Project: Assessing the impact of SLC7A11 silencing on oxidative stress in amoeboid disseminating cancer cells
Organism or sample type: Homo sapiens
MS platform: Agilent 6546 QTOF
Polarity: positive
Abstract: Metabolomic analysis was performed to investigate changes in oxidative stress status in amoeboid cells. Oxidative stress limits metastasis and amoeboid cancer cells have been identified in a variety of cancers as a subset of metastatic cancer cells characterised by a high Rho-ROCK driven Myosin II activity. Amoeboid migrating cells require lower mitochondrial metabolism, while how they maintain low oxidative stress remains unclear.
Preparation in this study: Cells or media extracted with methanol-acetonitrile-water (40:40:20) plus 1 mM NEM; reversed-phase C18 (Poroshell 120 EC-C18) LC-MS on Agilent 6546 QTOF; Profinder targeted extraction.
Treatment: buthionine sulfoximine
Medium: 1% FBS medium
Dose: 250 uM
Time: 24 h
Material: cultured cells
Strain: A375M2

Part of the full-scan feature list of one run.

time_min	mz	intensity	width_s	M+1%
18.85	104.106	1.0e4	17	-
18.85	167.033	8.3e3	48	-
18.85	566.318	7.9e3	7	-
18.85	1249.740	7.9e3	27	-
18.85	592.344	6.9e3	28	-
18.85	1381.816	6.2e3	27	-
18.85	629.443	5.8e3	6	-
18.87	391.282	3.8e4	49	-
18.87	697.950	1.5e4	37	-
18.87	667.399	1.1e4	5	43
18.87	343.243	1.1e4	5	-
18.87	742.475	9.1e3	25	-
18.87	299.217	8.6e3	7	-
18.87	1376.863	6.0e3	24	47
18.88	655.900	1.8e4	31	82
18.88	658.880	1.3e4	28	-
18.88	383.123	9.8e3	5	-
18.88	1288.810	6.9e3	24	70
18.88	897.529	6.5e3	5	60
18.90	222.147	2.1e4	7	-
18.90	381.144	8.4e3	6	-
18.90	1293.765	7.3e3	27	58
18.90	166.085	6.9e3	6	-
18.90	540.405	5.8e3	12	-
18.92	381.086	3.1e4	5	25
18.92	879.515	1.8e4	5	63
18.92	623.373	1.6e4	5	34
18.92	585.417	1.2e4	6	43
18.92	193.100	1.1e4	4	-
18.92	895.509	8.9e3	5	54
18.92	105.043	7.2e3	5	-
18.92	1337.793	6.6e3	29	63
18.92	755.388	6.4e3	4	-
18.92	115.053	6.1e3	8	-
18.92	1333.841	5.9e3	26	-
18.93	653.925	9.6e3	19	-
18.93	631.410	9.0e3	31	75
18.93	442.387	7.0e3	5	-
18.93	614.852	6.3e3	30	-
18.95	367.127	2.3e4	4	-
